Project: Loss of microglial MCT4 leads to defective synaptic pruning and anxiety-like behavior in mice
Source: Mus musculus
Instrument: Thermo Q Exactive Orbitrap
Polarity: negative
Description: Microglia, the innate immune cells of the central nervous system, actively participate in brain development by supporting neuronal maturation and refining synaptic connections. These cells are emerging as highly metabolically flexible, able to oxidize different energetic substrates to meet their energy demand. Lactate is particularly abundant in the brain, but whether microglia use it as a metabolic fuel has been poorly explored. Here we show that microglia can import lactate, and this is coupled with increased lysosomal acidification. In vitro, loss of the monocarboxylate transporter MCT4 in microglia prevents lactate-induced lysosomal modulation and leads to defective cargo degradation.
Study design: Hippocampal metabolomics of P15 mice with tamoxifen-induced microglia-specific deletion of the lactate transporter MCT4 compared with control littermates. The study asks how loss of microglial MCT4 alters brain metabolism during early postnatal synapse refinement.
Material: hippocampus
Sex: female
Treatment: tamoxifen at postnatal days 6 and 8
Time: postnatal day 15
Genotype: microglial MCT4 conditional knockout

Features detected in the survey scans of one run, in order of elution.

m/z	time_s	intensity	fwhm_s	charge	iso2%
370.867	245	4.7e3	5	-	-
332.802	245	4.5e3	6	-	-
116.958	245	4.3e3	9	-	-
95.951	245	4.3e3	6	-	-
337.796	246	8.8e4	11	-	-
334.797	246	7.6e4	11	1	70
136.050	246	1.6e4	5	-	-
400.762	246	1.5e4	8	-	-
194.914	246	1.3e4	20	-	-
398.761	246	1.0e4	7	-	-
356.881	246	9.2e3	16	-	-
397.762	246	9.0e3	6	-	-
396.761	246	7.5e3	8	-	-
301.907	246	5.4e3	5	-	-
193.910	246	5.3e3	13	-	-
124.006	246	4.5e3	6	-	-
401.761	246	4.1e3	5	-	-
100.990	246	4.1e3	7	-	-
147.048	246	3.8e3	7	-	-
97.028	246	3.5e3	2	-	-
100.967	247	4.8e3	10	-	-
344.795	247	4.5e3	4	-	-
319.918	248	4.6e3	7	-	-
116.078	248	3.7e3	7	-	-
194.897	248	1.6e4	8	-	-
394.764	248	9.5e3	5	-	-
131.035	248	8.2e3	5	-	-
172.949	248	2.9e3	5	-	-
317.922	249	1.1e4	8	-	-
146.071	249	5.8e3	25	-	-
299.911	249	3.9e3	6	-	-
338.066	249	3.3e3	3	-	-
315.848	249	2.5e3	4	-	-
94.977	249	3.5e4	4	-	-
118.040	249	2.0e4	35	-	-
159.066	249	7.1e3	20	-	-
210.930	249	6.6e3	7	-	-
125.059	249	4.5e3	12	-	-
174.933	249	4.1e3	13	-	-
84.989	250	7.9e4	3	-	-
132.055	250	2.8e4	18	-	-
107.035	250	2.2e4	17	-	-
157.051	250	9.3e3	16	-	-
270.888	250	8.2e3	25	-	-
108.055	250	7.0e3	27	-	-
144.055	250	6.7e3	28	-	-
98.972	250	6.6e3	6	-	-
290.893	250	6.1e3	8	-	-
177.948	250	4.7e3	2	-	-
194.917	250	4.3e3	3	-	-
145.889	250	4.1e3	7	-	-
213.185	250	3.8e3	11	-	-
153.021	250	3.6e3	5	-	-
139.039	250	3.4e3	5	-	-
273.883	250	3.0e4	24	-	-
145.051	250	1.4e4	16	-	-
171.066	250	7.3e3	18	-	-
144.976	250	7.0e3	11	-	-
185.081	250	4.8e3	14	-	-
142.040	250	3.5e3	5	-	-
233.924	250	3.3e3	6	-	-
351.860	251	4.1e3	4	-	-
100.008	251	4.2e3	10	-	-
80.973	252	2.6e3	3	-	-
162.959	252	4.9e4	9	-	-
214.939	252	1.8e4	14	-	-
256.957	252	6.7e3	9	-	-
224.915	252	5.9e3	7	-	-
286.973	252	4.4e3	4	-	-
294.903	252	4.2e3	5	-	-
89.013	252	4.0e3	42	-	-
322.948	252	4.0e3	4	-	-
178.972	253	4.4e4	8	-	-
181.008	253	4.3e4	8	-	-
204.970	253	3.3e4	8	-	-
232.965	253	3.0e4	6	-	-
152.977	253	2.9e4	8	-	-
218.949	253	2.3e4	6	-	-
223.019	253	2.0e4	6	-	-
228.931	253	2.0e4	6	-	-
194.988	253	1.2e4	7	-	-
369.021	253	9.7e3	9	-	-
116.971	253	9.2e3	10	-	-
102.955	253	8.8e3	9	-	-
270.942	253	8.6e3	7	-	-
244.970	253	8.1e3	10	-	-
260.852	253	8.1e3	13	-	-
258.986	253	7.0e3	8	-	-
260.975	253	7.0e3	8	-	-
198.931	253	5.9e3	13	-	-
184.915	253	5.6e3	12	-	-
248.996	253	5.6e3	4	-	-
186.938	253	5.5e3	9	-	-
244.874	253	5.4e3	7	-	-
222.926	253	5.1e3	13	-	-
282.957	253	5.1e3	7	-	-
258.942	253	4.3e3	3	-	-
96.044	253	4.0e3	5	-	-
166.993	253	5.3e4	7	-	-
254.961	253	4.2e4	17	-	-
164.956	253	3.5e4	9	-	-
156.920	253	3.0e4	13	-	-
188.938	253	2.5e4	7	-	-
209.003	253	1.7e4	7	-	-
182.988	253	1.7e4	12	-	-
142.995	253	1.6e4	9	-	-
118.950	253	1.5e4	10	-	-
196.928	253	1.1e4	24	-	-
262.852	253	1.1e4	17	-	-
164.977	253	1.0e4	6	-	-
200.954	253	1.0e4	9	-	-
278.931	253	7.1e3	7	-	-
276.942	253	7.1e3	9	-	-
168.972	253	6.9e3	7	-	-
200.910	253	6.9e3	12	-	-
256.926	253	6.2e3	4	-	-
181.875	253	6.1e3	13	-	-
134.071	253	5.8e3	21	-	-
207.998	253	5.3e3	8	-	-
262.927	253	5.3e3	8	-	-
291.007	253	4.6e3	6	-	-
272.958	253	4.0e3	4	-	-
234.981	253	3.8e3	5	-	-
190.954	254	3.0e4	7	-	-
184.949	254	2.8e4	7	-	-
198.965	254	2.7e4	8	-	-
107.043	254	2.0e4	17	-	-
246.981	254	1.7e4	7	-	-
146.965	254	1.5e4	9	-	-
142.974	254	1.5e4	12	-	-
136.961	254	1.4e4	16	-	-
220.913	254	1.2e4	7	-	-
200.944	254	1.2e4	17	-	-
138.909	254	1.0e4	10	-	-
144.922	254	9.4e3	12	-	-
166.956	254	9.3e3	7	-	-
177.982	254	8.9e3	17	-	-
222.014	254	7.9e3	9	-	-
150.961	254	7.4e3	8	-	-
158.943	254	7.1e3	10	-	-
206.897	254	7.0e3	9	-	-
276.991	254	6.7e3	5	-	-
178.876	254	6.5e3	12	-	-
246.960	254	6.3e3	5	-	-
138.997	254	5.8e3	9	-	-
128.958	254	5.7e3	11	-	-
230.955	254	5.4e3	11	-	-
189.077	254	4.7e3	10	-	-
264.854	254	4.6e3	19	-	-
186.876	254	4.6e3	3	-	-
153.021	254	4.5e3	5	-	-
255.960	254	4.3e3	8	-	-
154.995	254	4.2e3	14	-	-
116.959	254	4.1e3	5	-	-
322.873	254	4.0e3	6	-	-
192.077	254	3.9e3	13	-	-
111.044	254	3.7e3	11	-	-
128.045	254	3.6e3	4	-	-
149.034	254	3.4e3	5	-	-
272.921	254	3.2e3	4	-	-
156.954	254	3.1e4	16	-	-
178.902	254	1.6e4	10	-	-
164.963	254	1.0e4	17	-	-
162.066	254	9.5e3	16	-	-
184.874	254	8.9e3	13	-	-
168.027	254	8.8e3	20	-	-
131.035	254	8.8e3	18	-	-
128.979	254	8.2e3	8	-	-
236.921	254	7.1e3	8	-	-
274.906	254	6.1e3	14	-	-
182.874	254	6.0e3	8	-	-
196.022	254	5.8e3	10	-	-
234.932	254	5.4e3	5	-	-
258.852	254	4.4e3	14	-	-
83.026	254	4.3e3	6	-	-
183.875	254	4.2e3	11	-	-
142.061	254	4.2e3	5	-	-
300.912	254	3.9e3	9	-	-
107.037	254	3.9e3	8	-	-
154.011	254	3.8e3	4	-	-
114.055	254	3.3e3	5	-	-
162.888	255	9.7e3	6	-	-
141.021	255	6.6e3	9	-	-
171.076	255	4.2e3	11	-	-
156.065	255	4.7e3	26	-	-
182.056	255	4.7e3	5	-	-
242.941	255	3.9e3	16	-	-
114.979	255	3.5e3	6	-	-
180.972	255	3.2e3	3	-	-
320.873	255	3.0e3	4	-	-
314.927	256	6.3e3	19	-	-
151.039	256	3.5e3	8	-	-
92.024	256	9.3e4	22	-	-
135.030	256	1.1e4	9	-	-
121.050	256	9.6e3	18	-	-
163.966	256	8.5e3	21	-	-
256.854	256	7.8e3	15	-	-
116.024	256	7.6e3	15	-	-
179.056	256	6.0e3	15	-	-
334.797	256	4.2e3	27	-	-
199.133	256	3.7e3	8	-	-
137.054	256	3.7e3	5	-	-
195.938	256	3.4e3	7	-	-
339.796	256	3.4e3	12	-	-
74.023	257	9.4e4	11	-	-
153.029	257	3.6e3	4	-	-
100.998	258	6.9e4	2	-	-
165.040	258	4.0e3	13	-	-
233.924	258	3.9e3	12	-	-
151.061	258	3.7e3	7	-	-
242.867	259	4.3e3	7	-	-
177.902	259	3.5e3	5	-	-
320.062	260	5.1e3	7	-	-
353.856	260	3.8e3	10	-	-
93.027	260	5.4e3	29	-	-
272.860	260	3.5e3	3	-	-
241.217	260	3.0e3	4	-	-
261.853	261	4.7e3	13	-	-
311.013	261	3.2e3	6	-	-
292.945	261	3.2e3	6	-	-
139.014	261	3.0e3	11	-	-
183.076	261	2.9e3	3	-	-
157.920	261	2.7e3	6	-	-
259.853	261	7.3e3	14	-	-
351.860	261	4.4e3	14	-	-
145.889	261	3.0e3	4	-	-
154.050	261	3.0e3	4	-	-
103.013	262	6.3e4	12	-	-
337.796	262	5.3e3	21	-	-
83.031	262	4.8e3	9	-	-
176.928	263	4.0e3	11	-	-
129.018	263	4.4e3	6	-	-
160.888	264	6.9e3	16	-	-
145.061	264	3.0e3	21	-	-
172.949	264	2.8e3	8	-	-
278.931	264	3.3e3	4	-	-
137.053	264	3.1e3	5	-	-
140.977	265	3.6e3	11	-	-
180.940	265	3.4e3	7	-	-
135.030	266	1.1e4	13	-	-
161.889	266	6.3e3	5	-	-
129.018	266	5.0e3	4	-	-
256.865	266	4.2e3	24	-	-
153.021	266	4.0e3	18	-	-
83.031	266	3.6e3	19	-	-
95.983	266	3.4e3	18	-	-
207.998	266	3.2e3	5	-	-
235.871	266	3.2e3	5	-	-
174.933	266	3.0e3	3	-	-
168.077	266	2.7e3	6	-	-
189.077	266	3.7e3	11	-	-
300.912	266	3.7e3	4	-	-
241.217	266	3.6e3	6	-	-
254.864	266	3.5e3	7	-	-
269.861	266	3.1e3	3	-	-
250.866	266	2.9e3	5	-	-
100.998	267	4.7e4	3	-	-
162.018	267	4.4e3	9	-	-
242.867	267	3.5e3	8	-	-
172.141	267	3.1e3	7	-	-
161.888	268	6.7e3	7	-	-
111.044	268	2.7e3	4	-	-
162.887	268	6.8e3	12	-	-
171.066	268	3.7e3	8	-	-
145.086	269	3.4e3	9	-	-
336.795	269	3.3e3	5	-	-
112.954	269	3.2e3	6	-	-
151.039	269	3.0e3	4	-	-
102.063	269	3.0e3	6	-	-
193.910	269	2.4e3	5	-	-
83.026	269	4.5e3	9	-	-
130.058	269	2.9e3	5	-	-
210.958	269	2.8e3	5	-	-
149.034	269	2.8e3	3	-	-
184.097	269	2.7e3	4	-	-
221.957	269	2.5e3	3	-	-
353.856	269	2.5e3	5	-	-
277.874	270	3.5e3	18	-	-
100.022	270	3.3e3	7	-	-
162.030	270	2.7e3	4	-	-
217.988	270	2.8e3	8	-	-
311.013	271	3.8e3	4	-	-
98.972	271	3.0e3	5	-	-
83.000	271	2.9e3	7	-	-
116.923	273	7.9e3	18	-	-
156.040	273	3.5e3	5	-	-
159.938	273	3.4e3	4	-	-
270.859	273	3.0e3	10	-	-
165.040	273	2.8e3	6	-	-
318.848	273	3.4e3	12	-	-
137.023	273	3.2e3	9	-	-
137.071	273	3.1e3	8	-	-
96.959	274	7.5e4	7	-	-
135.030	274	1.0e4	5	-	-
168.040	274	4.9e3	6	-	-
125.071	274	4.9e3	5	-	-
272.860	274	4.7e3	8	-	-
146.071	274	3.8e3	20	-	-
348.043	274	3.1e3	7	-	-
114.037	274	3.0e3	5	-	-
172.141	274	3.0e3	5	-	-
236.921	274	2.9e3	8	-	-
169.122	274	2.8e3	7	-	-
167.070	274	2.8e3	18	-	-
134.071	274	2.7e3	3	-	-
172.949	274	2.7e3	5	-	-
115.002	274	6.6e3	4	-	-
195.938	274	3.2e3	9	-	-
113.988	274	3.2e3	4	-	-
96.044	274	3.2e3	12	-	-
339.796	274	3.1e3	8	-	-
158.992	274	2.9e3	7	-	-
162.099	274	2.4e3	11	-	-
354.852	275	4.6e3	9	-	-
129.018	275	3.6e3	10	-	-
180.077	275	3.1e3	4	-	-
177.902	275	3.1e3	7	-	-
303.083	275	3.0e3	5	-	-
125.053	275	2.6e3	5	-	-
233.924	275	3.4e3	17	-	-
123.038	275	3.1e3	21	-	-
241.217	275	3.0e3	12	-	-
253.866	276	3.8e3	13	-	-
254.864	276	3.6e3	4	-	-
100.932	276	3.2e3	7	-	-
173.045	276	3.0e3	6	-	-
147.048	277	3.6e3	6	-	-
167.045	277	3.3e3	9	-	-
123.044	277	2.6e3	4	-	-
198.953	277	2.7e3	5	-	-
271.940	278	3.4e3	9	-	-
246.981	278	3.1e3	4	-	-
139.075	278	2.9e3	9	-	-
176.928	278	2.9e3	12	-	-
254.906	279	3.7e3	23	-	-
218.006	279	3.3e3	6	-	-
108.027	279	2.7e3	9	-	-
213.149	279	2.7e3	5	-	-
154.050	279	2.4e3	4	-	-
242.866	279	2.0e3	3	-	-
244.971	280	2.9e3	3	-	-
161.912	280	2.7e3	2	-	-
100.990	281	2.8e3	5	-	-
137.054	281	2.7e3	5	-	-
200.954	281	2.6e3	7	-	-
91.029	282	8.2e4	9	-	-
113.034	282	5.8e4	32	-	-
116.923	282	6.6e3	14	-	-
136.014	282	3.4e3	7	-	-
156.040	282	3.2e3	5	-	-
173.081	282	2.9e3	4	-	-
147.030	282	3.2e3	2	-	-
275.879	282	3.1e3	15	-	-
76.010	282	3.1e3	6	-	-
142.024	282	3.1e3	7	-	-
167.982	282	3.0e3	10	-	-
175.953	282	2.8e3	9	-	-
159.101	282	2.6e3	8	-	-
191.056	283	3.0e3	5	-	-
123.030	283	3.0e3	17	-	-
83.049	283	2.9e3	3	-	-
99.990	283	1.2e4	7	-	-
129.018	283	3.1e3	5	-	-
252.969	284	3.4e3	6	-	-
162.018	284	3.2e3	9	-	-
123.044	284	2.4e3	5	-	-
113.034	284	5.4e4	3	-	-
311.013	284	3.1e3	16	-	-
299.098	284	2.9e3	5	-	-
234.932	284	2.7e3	3	-	-
115.002	285	5.4e3	12	-	-
140.070	285	3.0e3	6	-	-
172.141	285	2.6e3	7	-	-
198.953	286	3.8e3	11	-	-
252.103	286	2.6e3	6	-	-
139.014	287	3.7e3	13	-	-
177.077	287	3.2e3	11	-	-
168.040	287	3.0e3	13	-	-
101.979	287	2.5e3	14	-	-
103.013	287	9.1e4	31	-	-
99.005	287	8.5e4	3	-	-
96.959	287	7.3e4	12	-	-
130.956	287	3.3e3	11	-	-
184.097	287	3.2e3	9	-	-
286.912	287	3.1e3	9	-	-
92.973	287	2.8e3	6	-	-
129.018	288	4.1e3	3	-	-
167.045	288	3.1e3	4	-	-
189.077	288	2.9e3	15	-	-
351.860	288	2.5e3	5	-	-
116.042	288	2.3e3	5	-	-
125.071	288	3.2e3	10	-	-
138.998	288	2.6e3	3	-	-
150.001	288	2.4e3	4	-	-
172.993	288	2.4e3	6	-	-
153.054	288	2.3e3	5	-	-
150.961	289	2.4e3	5	-	-
98.023	289	9.1e4	4	-	-
124.058	289	2.9e3	5	-	-
154.050	289	2.6e3	6	-	-
